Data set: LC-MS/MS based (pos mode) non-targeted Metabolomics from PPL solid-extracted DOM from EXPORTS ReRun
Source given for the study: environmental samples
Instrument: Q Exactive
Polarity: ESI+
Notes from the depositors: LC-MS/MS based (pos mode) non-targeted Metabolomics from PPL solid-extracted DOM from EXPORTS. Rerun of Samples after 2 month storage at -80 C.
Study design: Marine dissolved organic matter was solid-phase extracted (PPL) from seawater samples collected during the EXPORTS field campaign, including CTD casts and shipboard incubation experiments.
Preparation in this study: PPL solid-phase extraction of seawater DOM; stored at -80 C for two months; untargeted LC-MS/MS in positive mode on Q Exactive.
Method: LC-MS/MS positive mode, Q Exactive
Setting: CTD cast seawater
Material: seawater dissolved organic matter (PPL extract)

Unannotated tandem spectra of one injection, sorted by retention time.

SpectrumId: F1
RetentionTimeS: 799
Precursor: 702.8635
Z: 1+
mz: [89.0604, 90.9771, 129.9876, 158.9641, 218.0525, 218.0781, 226.9515, 265.9650, 362.9257, 371.1633]
intensity: [4.6, 64.6, 3.4, 60.3, 10.3, 5.3, 100.0, 2.6, 5.4, 4.7]

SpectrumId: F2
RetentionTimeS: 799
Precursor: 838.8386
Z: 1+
mz: [90.9770, 158.9640, 226.9514, 255.0911, 294.9382, 303.3433, 362.9284, 371.1623, 641.8021, 675.7824]
intensity: [38.5, 45.5, 100.0, 4.2, 4.6, 8.8, 19.4, 5.0, 4.6, 4.5]

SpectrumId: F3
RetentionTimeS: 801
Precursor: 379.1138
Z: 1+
mz: [90.9767, 142.9385, 184.8435, 284.2523, 302.1479, 303.3295, 311.1262, 352.1504]
intensity: [4.3, 52.1, 3.3, 3.3, 2.8, 4.7, 100.0, 5.1]

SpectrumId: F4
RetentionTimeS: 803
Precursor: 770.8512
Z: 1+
mz: [90.9771, 158.9639, 210.1852, 226.9514, 303.3130, 303.3460, 362.9263, 371.1626, 664.3684]
intensity: [51.8, 55.7, 6.8, 100.0, 4.6, 3.7, 11.1, 9.8, 3.5]

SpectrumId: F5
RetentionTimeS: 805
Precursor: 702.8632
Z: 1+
mz: [90.9771, 129.9872, 158.9640, 226.9516, 226.9771, 362.9228, 371.1602, 406.8057, 512.7627, 574.8900]
intensity: [73.6, 4.7, 61.8, 100.0, 4.1, 4.8, 5.0, 3.1, 3.2, 2.8]

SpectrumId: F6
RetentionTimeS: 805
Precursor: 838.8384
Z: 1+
mz: [90.9771, 158.9643, 208.8405, 226.9516, 294.9388, 303.3325, 362.9256, 833.9307]
intensity: [41.3, 45.0, 4.2, 100.0, 6.4, 7.3, 17.2, 4.2]

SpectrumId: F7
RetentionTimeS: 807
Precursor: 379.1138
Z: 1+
mz: [61.9668, 90.9767, 91.0300, 142.9387, 200.0396, 220.8230, 289.2787, 307.1831, 311.1261, 352.1523]
intensity: [3.3, 7.7, 4.4, 63.2, 4.0, 11.6, 3.6, 4.0, 100.0, 5.9]

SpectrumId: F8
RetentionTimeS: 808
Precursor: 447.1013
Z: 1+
mz: [90.9769, 142.9388, 218.0181, 218.0439, 303.3374, 311.0871, 311.1255]
intensity: [12.6, 37.5, 24.0, 8.8, 6.3, 7.8, 100.0]

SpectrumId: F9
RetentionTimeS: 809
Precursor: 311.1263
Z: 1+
mz: [142.9386, 183.9640, 210.9406, 217.7698, 303.3369, 311.1255]
intensity: [100.0, 1.7, 1.8, 10.7, 2.0, 53.0]

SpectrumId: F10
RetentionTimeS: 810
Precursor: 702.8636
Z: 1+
mz: [90.9772, 129.9878, 158.9643, 223.7928, 226.9515, 265.9615, 274.1004, 362.9256, 371.1620, 476.9487]
intensity: [66.7, 3.6, 60.1, 4.6, 100.0, 3.0, 2.2, 5.9, 8.7, 2.5]

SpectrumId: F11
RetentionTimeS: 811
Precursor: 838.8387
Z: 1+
mz: [90.9771, 158.9640, 226.9515, 294.9377, 303.3344, 362.9244, 371.1629, 430.9143, 432.7574]
intensity: [58.5, 47.8, 100.0, 5.5, 7.3, 14.0, 5.5, 7.6, 4.7]

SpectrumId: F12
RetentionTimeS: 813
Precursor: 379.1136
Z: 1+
mz: [54.0351, 79.0021, 142.9387, 174.8629, 217.2096, 303.3109, 303.3453, 311.0863, 311.1260, 370.7834]
intensity: [5.7, 4.7, 65.3, 4.9, 39.9, 5.1, 7.8, 9.1, 100.0, 4.7]

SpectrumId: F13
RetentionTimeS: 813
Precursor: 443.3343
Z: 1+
mz: [74.0970, 217.0397, 217.0661, 223.2728, 242.8971, 260.9654, 303.3269, 385.1756, 443.3347]
intensity: [5.1, 20.6, 15.2, 3.9, 3.9, 3.2, 9.2, 4.0, 100.0]

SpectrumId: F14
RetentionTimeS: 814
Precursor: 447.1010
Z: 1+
mz: [90.9768, 142.9387, 184.8894, 311.1262]
intensity: [7.5, 37.6, 6.5, 100.0]

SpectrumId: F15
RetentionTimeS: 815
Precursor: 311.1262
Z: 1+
mz: [64.0893, 136.0679, 142.9387, 184.8891, 217.7713, 217.7977, 249.7249, 303.3451, 311.1262]
intensity: [2.0, 2.0, 100.0, 3.0, 10.1, 4.6, 2.0, 3.2, 49.1]

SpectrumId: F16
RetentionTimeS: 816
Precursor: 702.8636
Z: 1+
mz: [71.0414, 90.9771, 158.9641, 226.9514, 226.9722, 226.9769, 303.3354, 362.9256, 371.1621, 693.0063]
intensity: [2.4, 78.0, 63.2, 100.0, 1.7, 3.4, 5.0, 6.4, 7.8, 2.5]

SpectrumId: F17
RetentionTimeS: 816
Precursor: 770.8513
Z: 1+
mz: [90.9771, 147.0801, 158.9641, 217.8091, 226.9515, 294.9373, 303.3289, 362.9254, 371.1627, 504.8651]
intensity: [63.5, 3.2, 53.3, 19.2, 100.0, 5.1, 3.3, 13.7, 8.1, 3.4]

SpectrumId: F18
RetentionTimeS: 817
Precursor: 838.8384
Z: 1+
mz: [58.8980, 90.9772, 158.9641, 226.9273, 226.9514, 294.9401, 362.9255, 371.1646, 391.9934, 813.3477]
intensity: [4.5, 49.5, 47.1, 7.5, 100.0, 7.8, 20.4, 6.7, 4.4, 4.3]

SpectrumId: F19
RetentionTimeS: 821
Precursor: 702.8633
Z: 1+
mz: [89.0602, 90.9771, 158.9642, 218.0577, 226.9514, 226.9772, 303.3447, 362.9227, 371.1621, 412.9532]
intensity: [3.7, 68.9, 63.7, 17.3, 100.0, 4.0, 3.6, 4.0, 6.4, 3.2]

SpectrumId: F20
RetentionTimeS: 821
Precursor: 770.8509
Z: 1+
mz: [83.9561, 90.9771, 158.9642, 226.9513, 294.9383, 362.9260, 371.1617, 533.8264]
intensity: [3.3, 64.7, 67.4, 100.0, 5.2, 9.9, 9.2, 3.6]

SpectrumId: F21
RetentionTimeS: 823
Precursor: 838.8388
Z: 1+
mz: [90.9771, 158.9642, 226.9514, 265.9556, 294.9369, 303.3116, 303.3485, 362.9259, 371.1627, 430.9141]
intensity: [47.5, 51.2, 100.0, 4.5, 5.8, 6.7, 7.2, 22.8, 7.1, 7.2]

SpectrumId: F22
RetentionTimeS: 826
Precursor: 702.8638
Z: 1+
mz: [80.9479, 90.9771, 129.9879, 158.9642, 226.9514, 229.7937, 256.1082, 362.9247, 371.1630]
intensity: [2.7, 66.3, 2.9, 63.9, 100.0, 2.0, 2.4, 6.4, 5.2]

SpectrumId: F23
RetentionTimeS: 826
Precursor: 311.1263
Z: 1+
mz: [142.9387, 150.9916, 154.9439, 216.9822, 303.3097, 303.3478, 306.8307, 311.1259]
intensity: [100.0, 4.9, 4.2, 46.2, 9.4, 8.4, 4.8, 52.1]

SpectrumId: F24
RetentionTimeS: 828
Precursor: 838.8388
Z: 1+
mz: [90.9771, 158.9639, 172.0352, 226.9514, 362.9263, 371.1600, 430.9172, 520.1347, 598.2858, 741.8395]
intensity: [47.1, 50.4, 3.7, 100.0, 14.4, 5.2, 4.9, 3.4, 4.0, 3.5]

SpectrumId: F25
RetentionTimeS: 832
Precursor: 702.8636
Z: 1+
mz: [90.9771, 129.9876, 156.1752, 158.9641, 219.0151, 226.9515, 226.9771, 362.9258, 371.1649, 398.3246]
intensity: [71.5, 4.2, 3.0, 61.2, 7.7, 100.0, 4.3, 3.6, 4.1, 2.4]

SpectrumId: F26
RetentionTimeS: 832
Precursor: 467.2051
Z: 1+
mz: [62.9823, 142.9380, 198.9650, 228.7368, 242.9545, 303.3198, 311.0888, 355.0804, 399.1779, 467.2044]
intensity: [31.0, 6.2, 87.1, 6.4, 39.9, 8.7, 54.3, 64.3, 47.1, 100.0]

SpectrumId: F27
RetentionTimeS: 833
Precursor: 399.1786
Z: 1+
mz: [142.9386, 153.8619, 222.0827, 222.1024, 319.2217, 358.1482, 399.1790]
intensity: [29.8, 2.4, 4.8, 3.0, 3.9, 3.2, 100.0]

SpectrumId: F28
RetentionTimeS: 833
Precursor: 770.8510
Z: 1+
mz: [90.9771, 129.9876, 158.9640, 226.9515, 226.9768, 303.3204, 362.9269, 371.1623, 553.1707, 719.1304]
intensity: [60.1, 4.8, 60.3, 100.0, 5.2, 9.5, 7.0, 7.7, 3.0, 3.5]

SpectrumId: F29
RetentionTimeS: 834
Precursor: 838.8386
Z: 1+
mz: [90.9772, 129.9875, 158.9641, 226.9512, 294.9395, 362.9268, 371.1626, 430.9129, 531.3474, 766.1479]
intensity: [42.1, 4.7, 45.6, 100.0, 5.0, 15.5, 6.3, 3.8, 3.8, 4.2]

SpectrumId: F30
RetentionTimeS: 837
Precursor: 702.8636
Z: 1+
mz: [90.9771, 158.9641, 217.0401, 226.9513, 294.9388, 362.9261, 371.1630]
intensity: [71.1, 62.0, 1.3, 100.0, 2.9, 5.8, 3.1]

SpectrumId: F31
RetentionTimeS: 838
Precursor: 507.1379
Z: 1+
mz: [80.9487, 90.9771, 218.0589, 219.0639, 354.0741, 371.1626, 420.1429, 438.1507, 443.1558, 461.1657]
intensity: [13.8, 22.6, 7.0, 5.5, 4.6, 100.0, 3.8, 10.6, 4.8, 5.3]

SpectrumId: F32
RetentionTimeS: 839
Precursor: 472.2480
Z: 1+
mz: [63.9242, 78.0005, 87.1195, 218.9597, 303.3170, 343.9898, 385.1903, 403.2006, 426.2142]
intensity: [6.3, 6.0, 5.9, 36.1, 7.3, 6.7, 10.1, 100.0, 28.7]

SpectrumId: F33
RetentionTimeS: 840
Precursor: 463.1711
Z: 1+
mz: [327.0335, 367.0705, 369.0804, 379.1008, 395.0967, 397.1132, 399.1288, 417.1393, 435.1493, 440.1553]
intensity: [6.6, 6.6, 11.1, 6.5, 19.9, 52.0, 20.8, 100.0, 55.3, 26.0]

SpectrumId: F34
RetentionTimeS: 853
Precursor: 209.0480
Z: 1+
mz: [91.0574, 111.0663, 125.0824, 167.0560, 167.0916, 192.9844, 194.9956, 203.9374, 207.0325, 209.0466]
intensity: [17.3, 32.8, 100.0, 16.1, 14.0, 14.3, 15.6, 16.4, 35.6, 98.5]

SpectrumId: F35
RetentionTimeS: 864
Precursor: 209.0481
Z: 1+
mz: [57.0705, 67.9354, 73.0476, 111.0664, 125.0820, 135.8603, 155.9756, 203.9367, 207.0320, 209.0470]
intensity: [13.2, 17.2, 12.7, 12.9, 50.7, 11.1, 15.0, 30.2, 35.3, 100.0]

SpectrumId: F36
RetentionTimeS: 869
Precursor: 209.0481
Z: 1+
mz: [57.0704, 67.9352, 82.0529, 125.0822, 155.9751, 192.9806, 203.8818, 203.9384, 207.0333, 209.0470]
intensity: [16.5, 14.0, 13.1, 40.4, 19.2, 14.1, 17.8, 37.7, 28.7, 100.0]

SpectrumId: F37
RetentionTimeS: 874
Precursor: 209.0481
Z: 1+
mz: [67.9355, 73.0474, 155.9748, 192.9823, 193.0166, 194.9963, 203.8822, 203.9382, 207.0321, 209.0480]
intensity: [22.2, 14.2, 18.7, 17.0, 20.4, 15.5, 15.7, 33.2, 35.0, 100.0]

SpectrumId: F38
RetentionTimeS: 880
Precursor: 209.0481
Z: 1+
mz: [73.0476, 111.0667, 155.9746, 203.8820, 203.9384, 207.0325, 209.0473]
intensity: [17.3, 12.3, 30.2, 12.7, 32.4, 32.8, 100.0]

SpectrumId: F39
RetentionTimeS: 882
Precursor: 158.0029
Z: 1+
mz: [60.9874, 63.0028, 72.0814, 78.9977, 97.0080, 100.0761, 106.9923, 113.0598, 125.0027, 148.0184]
intensity: [1.3, 2.7, 2.8, 15.4, 30.5, 1.3, 38.9, 2.3, 100.0, 2.2]

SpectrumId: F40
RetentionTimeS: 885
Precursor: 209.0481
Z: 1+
mz: [67.9353, 117.9595, 135.9700, 155.9745, 185.9285, 193.0170, 203.8811, 203.9372, 207.0324, 209.0476]
intensity: [31.0, 47.2, 34.1, 32.4, 22.6, 18.8, 45.0, 45.4, 23.8, 100.0]

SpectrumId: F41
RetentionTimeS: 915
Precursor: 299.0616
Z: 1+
mz: [73.0470, 85.1224, 113.0930, 219.8372, 268.9975, 285.0283, 299.0623]
intensity: [22.9, 17.7, 19.7, 85.2, 54.5, 100.0, 86.1]

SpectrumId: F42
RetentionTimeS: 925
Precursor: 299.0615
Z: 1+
mz: [137.9605, 178.9419, 200.7659, 200.8505, 224.9694, 268.9976, 285.0279, 299.0623]
intensity: [20.9, 17.2, 17.4, 18.4, 32.0, 52.1, 89.1, 100.0]

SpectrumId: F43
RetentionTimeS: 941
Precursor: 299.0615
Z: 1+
mz: [219.8172, 219.8432, 220.9795, 268.9964, 285.0286, 299.0617]
intensity: [28.1, 48.0, 15.7, 29.4, 70.8, 100.0]

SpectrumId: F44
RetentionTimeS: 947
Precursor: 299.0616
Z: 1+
mz: [73.0472, 91.0577, 219.8183, 219.8437, 268.9966, 285.0267, 287.9554, 299.0621]
intensity: [21.6, 17.2, 30.5, 49.2, 24.0, 93.3, 18.3, 100.0]

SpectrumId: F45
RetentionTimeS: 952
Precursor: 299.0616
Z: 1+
mz: [55.0677, 60.9437, 73.0474, 91.0576, 166.2144, 179.1242, 268.9947, 285.0282, 299.0612]
intensity: [17.4, 17.1, 26.2, 27.8, 17.3, 15.3, 38.9, 98.2, 100.0]

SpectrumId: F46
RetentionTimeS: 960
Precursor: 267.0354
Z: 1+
mz: [73.0474, 91.0580, 229.0006, 252.9828, 265.0196, 267.0323]
intensity: [98.5, 100.0, 31.2, 27.3, 20.2, 24.4]
